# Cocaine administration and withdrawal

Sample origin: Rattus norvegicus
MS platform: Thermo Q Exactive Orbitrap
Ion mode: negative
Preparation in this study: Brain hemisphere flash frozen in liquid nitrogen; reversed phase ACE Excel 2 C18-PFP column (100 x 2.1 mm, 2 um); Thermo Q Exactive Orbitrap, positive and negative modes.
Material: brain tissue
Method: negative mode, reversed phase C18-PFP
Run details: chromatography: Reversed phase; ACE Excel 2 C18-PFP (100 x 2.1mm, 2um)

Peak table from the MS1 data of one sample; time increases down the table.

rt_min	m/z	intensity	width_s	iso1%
5.05	326.5	6.4e3	1	-
5.05	850.1	6.2e3	3	-
5.05	979.3	5.9e3	7	-
5.05	335.2	1.4e4	4	-
5.05	230.1	1.4e4	2	27
5.05	999.7	7.0e3	5	-
5.05	970.4	6.7e3	3	-
5.05	537.3	6.5e3	3	-
5.05	929.1	5.8e3	6	-
5.05	855.2	5.7e3	8	-
5.06	982.1	7.6e3	5	-
5.06	378.0	7.4e3	2	-
5.06	805.6	6.9e3	5	-
5.06	958.1	6.7e3	5	-
5.06	509.5	6.5e3	4	-
5.06	771.1	6.2e3	5	-
5.06	561.2	6.1e3	6	-
5.06	964.6	6.0e3	5	-
5.06	440.7	5.8e3	4	-
5.06	701.6	5.5e3	6	-
5.06	674.5	5.5e3	6	-
5.06	503.3	5.4e3	6	-
5.07	194.1	4.4e4	2	-
5.07	267.1	4.1e4	2	-
5.07	206.3	1.2e4	2	-
5.07	925.9	1.0e4	3	-
5.07	529.4	9.3e3	3	-
5.07	502.1	9.2e3	3	-
5.07	356.4	9.1e3	5	-
5.07	965.4	7.7e3	5	-
5.07	397.3	7.2e3	6	-
5.07	149.1	6.5e3	3	-
5.07	741.0	6.4e3	4	-
5.07	828.4	5.6e3	3	-
5.07	692.3	5.6e3	3	-
5.07	870.6	5.4e3	7	-
5.08	327.3	4.8e4	2	29
5.08	185.1	2.6e4	4	18
5.08	657.4	2.1e4	2	-
5.08	361.1	1.8e4	2	36
5.08	291.2	1.5e4	4	-
5.08	679.2	1.5e4	2	-
5.08	413.3	1.4e4	2	-
5.08	205.2	1.1e4	3	-
5.08	494.3	1.1e4	2	-
5.08	405.2	7.2e3	4	-
5.08	696.0	7.0e3	3	-
5.08	630.4	5.7e3	6	-
5.08	857.0	5.5e3	4	-
5.08	941.4	5.4e3	3	-
5.08	525.4	2.4e4	2	25
5.08	385.3	2.0e4	2	-
5.08	384.2	6.9e3	7	-
5.08	633.3	6.4e3	6	-
5.08	879.5	6.3e3	7	-
5.08	726.5	5.8e3	2	-
5.08	924.4	5.5e3	3	-
5.09	517.2	2.8e4	1	-
5.09	209.2	2.3e4	2	-
5.09	955.9	2.2e4	3	-
5.09	479.3	1.5e4	3	36
5.09	862.0	1.4e4	3	-
5.09	992.7	8.5e3	5	-
5.09	461.3	6.8e3	3	-
5.09	506.8	6.7e3	7	-
5.09	189.1	6.2e3	5	-
5.09	390.1	6.0e3	2	-
5.09	972.2	5.9e3	6	69
5.09	451.3	5.6e3	4	-
5.09	655.3	5.5e3	4	-
5.10	245.2	1.8e4	2	-
5.10	367.3	1.3e4	4	-
5.10	412.2	1.2e4	3	-
5.10	375.2	7.4e3	5	-
5.10	953.3	6.7e3	10	77
5.10	396.3	6.7e3	6	-
5.10	958.9	5.8e3	3	-
5.10	697.4	5.8e3	9	-
5.10	310.5	5.6e3	4	-
5.10	516.5	5.6e3	4	-
5.10	900.3	5.6e3	6	-
5.10	265.2	3.1e4	2	-
5.10	382.4	1.5e4	2	-
5.10	334.6	1.2e4	4	-
5.10	484.5	6.8e3	8	-
5.10	482.4	6.6e3	4	-
5.10	590.3	6.6e3	6	-
5.10	206.8	6.4e3	3	-
5.11	315.3	4.8e4	2	-
5.11	784.9	1.2e4	4	66
5.11	932.2	1.2e4	2	48
5.11	368.3	9.8e3	4	-
5.11	426.4	8.0e3	1	-
5.11	810.3	7.2e3	3	82
5.11	351.2	6.3e3	8	-
5.11	826.4	6.2e3	6	-
5.11	779.9	6.1e3	6	-
5.11	775.3	6.0e3	6	-
5.12	301.0	2.1e4	3	-
5.12	900.7	2.0e4	2	-
5.12	349.4	1.2e4	2	-
5.12	931.1	1.0e4	3	-
5.12	432.3	8.7e3	2	-
5.12	414.3	7.9e3	6	-
5.12	966.6	7.7e3	3	-
5.12	971.3	7.1e3	2	-
5.12	559.5	5.8e3	2	-
5.13	329.3	3.4e4	2	-
5.13	703.2	1.3e4	3	33
5.13	499.4	1.3e4	5	48
5.13	233.2	1.3e4	3	-
5.13	952.1	9.4e3	2	-
5.13	764.7	8.6e3	3	-
5.13	855.5	8.1e3	3	-
5.13	761.3	6.8e3	4	-
5.13	569.4	6.7e3	2	-
5.13	411.2	6.4e3	8	-
5.13	897.1	6.2e3	9	-
5.13	308.3	5.7e3	4	-
5.13	337.2	3.1e4	2	-
5.13	498.5	2.0e4	3	-
5.13	229.0	1.5e4	8	-
5.13	288.1	1.2e4	2	-
5.13	417.3	1.2e4	2	-
5.13	362.3	9.7e3	2	-
5.13	462.6	8.0e3	3	-
5.13	960.4	7.6e3	7	-
5.13	931.6	7.1e3	2	-
5.13	452.3	6.3e3	1	-
5.14	290.2	4.0e4	2	-
5.14	679.2	2.9e4	3	39
5.14	701.0	1.5e4	4	-
5.14	479.4	1.4e4	2	40
5.14	835.0	1.4e4	3	-
5.14	886.4	1.3e4	5	-
5.14	702.4	1.1e4	3	-
5.14	264.3	9.7e3	3	-
5.14	722.5	8.9e3	3	-
5.14	952.5	8.0e3	5	-
5.14	925.1	8.0e3	2	-
5.14	762.6	7.9e3	4	64
5.14	369.4	7.8e3	4	-
5.14	302.1	7.5e3	3	-
5.14	420.2	5.6e3	10	-
5.15	448.4	2.9e4	2	-
5.15	740.5	2.8e4	2	31
5.15	235.2	1.8e4	5	-
5.15	563.3	1.5e4	2	-
5.15	408.3	1.4e4	2	-
5.15	416.2	1.1e4	8	-
5.15	400.2	1.0e4	6	-
5.15	863.4	9.7e3	2	63
5.15	460.4	9.3e3	3	-
5.15	409.3	9.0e3	7	-
5.15	975.2	8.6e3	4	-
5.15	236.3	7.5e3	4	-
5.15	461.5	7.1e3	3	-
5.15	762.0	6.9e3	3	-
5.15	941.7	6.5e3	3	-
5.15	786.9	6.4e3	3	-
5.15	387.2	6.0e3	8	-
5.15	457.3	4.5e4	2	28
5.15	267.2	4.2e4	2	-
5.15	402.3	2.0e4	3	-
5.15	869.3	1.4e4	6	-
5.15	355.3	1.3e4	2	-
5.15	957.2	1.1e4	4	-
5.15	939.8	1.0e4	3	82
5.15	801.2	6.1e3	3	-
5.16	293.1	4.9e4	2	-
5.16	496.3	3.3e4	2	51
5.16	341.4	2.0e4	2	-
5.16	595.1	1.7e4	2	-
5.16	280.1	1.6e4	2	-
5.16	587.3	1.2e4	2	-
5.16	580.3	1.1e4	2	-
5.16	871.4	1.0e4	3	-
5.16	597.2	9.6e3	4	-
5.16	744.4	9.6e3	3	-
5.16	387.4	9.3e3	3	-
5.16	437.3	9.2e3	5	-
5.16	434.3	6.8e3	4	-
5.16	577.3	6.7e3	3	-
5.16	586.4	6.6e3	5	-
5.16	599.3	6.4e3	4	-
5.16	994.5	6.0e3	4	-
5.16	943.6	5.9e3	2	-
5.16	510.3	5.6e3	6	-
5.17	470.8	4.9e4	1	-
5.17	749.5	3.7e4	2	31
5.17	726.7	3.0e4	3	-
5.17	512.5	2.5e4	3	34
5.17	294.1	2.5e4	2	-
5.17	421.2	1.7e4	1	33
5.17	807.1	1.6e4	2	-
5.17	203.2	1.5e4	3	-
5.17	878.4	1.4e4	3	-
5.17	921.3	1.2e4	2	-
5.17	514.4	1.2e4	4	55
5.17	450.5	1.1e4	2	-
5.17	303.1	1.1e4	1	-
5.17	814.1	1.1e4	1	-
5.17	754.9	1.1e4	4	-
5.17	822.7	1.0e4	4	-
5.17	448.1	9.4e3	4	-
5.17	468.7	7.9e3	2	-
5.17	519.6	7.8e3	2	-
5.17	151.0	7.3e3	3	-
5.17	791.3	7.0e3	3	-
5.17	562.3	6.5e3	4	-
5.17	424.3	6.2e3	2	-
5.17	446.5	2.0e4	1	-
5.17	896.0	1.9e4	6	-
5.17	385.3	1.8e4	3	-
5.17	324.3	1.3e4	3	-
5.17	831.5	1.1e4	3	-
5.17	632.4	1.0e4	8	-
5.17	756.0	8.5e3	5	-
5.17	555.3	8.4e3	4	-
5.17	825.4	7.9e3	3	-
5.17	163.1	7.1e3	2	-
5.17	460.8	7.0e3	3	-
5.17	612.3	7.0e3	5	-
5.17	945.4	6.7e3	5	-
5.17	505.2	6.7e3	4	-
5.17	545.4	6.1e3	4	-
5.17	584.2	5.5e3	5	-
5.18	705.1	2.1e4	2	55
5.18	292.4	1.6e4	3	-
5.18	386.3	1.1e4	3	-
5.18	707.3	9.4e3	1	64
5.18	768.2	8.8e3	3	-
5.18	699.4	7.5e3	5	-
5.18	712.5	6.3e3	3	-
5.18	631.7	6.3e3	3	-
5.18	536.5	5.8e3	4	-
5.18	263.2	3.9e4	2	-
5.18	343.3	1.5e4	3	-
5.18	427.8	1.3e4	3	-
5.18	291.3	1.2e4	3	-
5.18	440.3	1.0e4	4	-
5.18	378.4	7.8e3	4	-
5.18	924.6	7.6e3	3	-
5.18	787.8	7.4e3	3	-
5.18	358.2	7.2e3	2	-
5.18	530.4	6.8e3	5	-
5.18	698.6	6.6e3	2	-
5.18	781.0	6.3e3	5	-
5.18	926.8	5.5e3	2	-
5.18	671.3	5.5e3	5	-
5.19	433.3	1.9e4	2	-
5.19	447.2	1.5e4	4	-
5.19	115.1	1.5e4	5	-
5.19	209.2	9.6e3	2	-
5.19	728.8	9.4e3	5	-
5.19	690.5	8.9e3	2	-
5.19	743.1	7.7e3	4	-
5.19	909.0	6.6e3	4	-
5.19	855.3	5.6e3	2	-
5.19	553.3	5.5e3	2	-
5.19	747.5	5.4e3	2	-
5.20	895.0	2.9e4	2	-
5.20	896.4	2.1e4	6	-
5.20	395.3	1.5e4	3	-
5.20	864.4	1.1e4	2	-
5.20	195.2	9.4e3	2	-
5.20	727.9	8.3e3	2	-
5.20	913.7	8.2e3	8	-
5.20	759.6	7.7e3	2	-
5.20	289.1	6.9e3	3	-
5.20	275.3	6.4e3	2	-
5.20	777.2	6.2e3	3	-
5.20	507.3	5.9e3	2	-
5.20	469.3	5.6e3	6	-
5.20	387.1	1.9e4	2	-
5.20	979.3	1.5e4	8	94
5.20	978.3	1.4e4	5	-
5.20	810.2	1.3e4	2	-
5.20	483.4	1.0e4	3	-
5.20	606.3	6.4e3	2	-
5.20	268.4	5.9e3	3	-
5.20	380.4	5.9e3	2	-
5.21	461.3	2.5e4	2	-
5.21	415.1	1.9e4	3	-
5.21	410.4	1.6e4	2	-
5.21	899.3	1.1e4	5	-
5.21	418.2	1.0e4	6	-
5.21	932.1	9.2e3	2	-
5.21	999.4	8.1e3	2	-
5.21	706.8	7.4e3	2	-
5.21	639.4	6.3e3	3	-
5.21	879.2	5.5e3	8	-
5.22	91.0	3.1e4	2	-
5.22	403.3	2.8e4	2	33
5.22	956.7	2.3e4	2	-
5.22	315.3	1.9e4	2	-
5.22	958.9	1.6e4	8	-
5.22	365.2	1.6e4	2	-
5.22	992.8	1.1e4	4	-
5.22	704.5	9.4e3	4	-
5.22	565.4	8.6e3	8	-
5.22	929.2	8.0e3	5	-
5.22	986.5	7.8e3	5	-
5.22	523.3	7.4e3	4	-
5.22	954.1	6.8e3	5	-
5.22	673.8	6.2e3	3	-
5.22	457.4	4.4e4	2	-
5.22	685.3	3.2e4	2	-
5.22	381.1	2.7e4	2	-
5.22	307.3	2.4e4	4	-
5.22	340.4	2.2e4	5	-
5.22	337.4	2.0e4	2	-
5.22	936.9	2.0e4	2	-
5.22	582.5	1.9e4	3	-
5.22	327.3	1.8e4	1	-
5.22	884.2	1.6e4	2	-
5.22	338.4	1.3e4	2	-
5.22	396.4	1.3e4	3	-
5.22	945.1	1.1e4	5	-
5.22	129.0	1.0e4	5	-
5.22	158.1	8.7e3	5	-
5.22	643.3	8.6e3	4	-
5.22	85.0	7.7e3	5	-
5.22	843.2	6.9e3	4	-
5.22	456.3	6.5e3	2	-
5.22	677.2	6.4e3	3	-
5.22	670.5	5.8e3	4	-
5.22	335.2	5.8e3	2	-
5.23	253.3	2.8e4	2	-
5.23	868.8	2.4e4	4	-
5.23	895.3	2.2e4	4	-
5.23	435.4	2.0e4	1	-
5.23	827.6	1.9e4	2	-
5.23	425.1	1.5e4	4	-
5.23	942.6	1.4e4	3	-
5.23	834.7	1.4e4	2	-
5.23	537.3	1.2e4	3	-
5.23	919.4	1.2e4	4	-
5.23	792.3	1.1e4	2	-
5.23	694.3	1.1e4	2	-
5.23	135.0	9.4e3	2	-
5.23	879.5	8.5e3	5	-
5.23	995.8	8.3e3	3	-
5.23	649.9	7.6e3	3	-
5.23	709.3	7.2e3	6	-
5.23	674.6	7.0e3	3	-
5.23	159.2	6.6e3	4	-
5.24	325.4	4.9e4	2	-
5.24	547.2	4.5e4	3	-
5.24	438.2	4.2e4	2	-
5.24	849.4	3.7e4	9	-
5.24	516.3	3.0e4	2	-
5.24	915.4	2.5e4	3	65
5.24	661.6	2.4e4	2	-
5.24	243.3	2.0e4	4	-
5.24	305.4	1.8e4	2	-
5.24	436.4	1.8e4	2	-
5.24	524.2	1.7e4	3	-
5.24	408.2	1.6e4	2	-
5.24	650.7	1.6e4	4	-
5.24	659.2	1.5e4	1	-
5.24	559.2	1.5e4	3	-
5.24	454.5	1.3e4	3	-
5.24	453.5	1.3e4	5	-
5.24	692.6	1.2e4	4	63
5.24	389.2	1.2e4	8	-
5.24	880.6	1.2e4	2	-
5.24	419.3	1.1e4	7	-
5.24	746.0	1.1e4	2	-
5.24	101.0	1.1e4	5	-
5.24	976.9	9.0e3	4	-
5.24	757.6	8.9e3	3	-
5.24	761.8	8.4e3	2	-
5.24	982.1	6.0e3	4	-
5.24	260.0	3.8e4	2	-
5.24	270.4	3.6e4	3	-
5.24	567.3	3.6e4	3	-
5.24	912.4	3.5e4	2	-
5.24	364.9	3.4e4	3	-
5.24	461.5	3.2e4	2	-
5.24	621.6	2.6e4	2	-
5.24	713.6	2.4e4	1	-
5.24	971.7	2.1e4	3	31
5.24	700.6	2.0e4	6	-
5.24	714.4	2.0e4	2	-
5.24	448.7	2.0e4	3	-
5.24	608.6	2.0e4	4	-
5.24	991.3	1.8e4	3	-
5.24	535.2	1.8e4	3	-
5.24	601.8	1.6e4	2	-
5.24	390.2	1.6e4	2	-
5.24	665.4	1.4e4	5	-
5.24	585.3	1.4e4	3	-
5.24	667.2	1.3e4	3	-
5.24	485.4	1.2e4	2	-
5.24	748.9	1.2e4	4	-
5.24	127.0	8.6e3	3	-
5.24	187.3	8.3e3	4	-
5.24	681.6	8.0e3	2	-
5.24	894.1	7.2e3	4	-
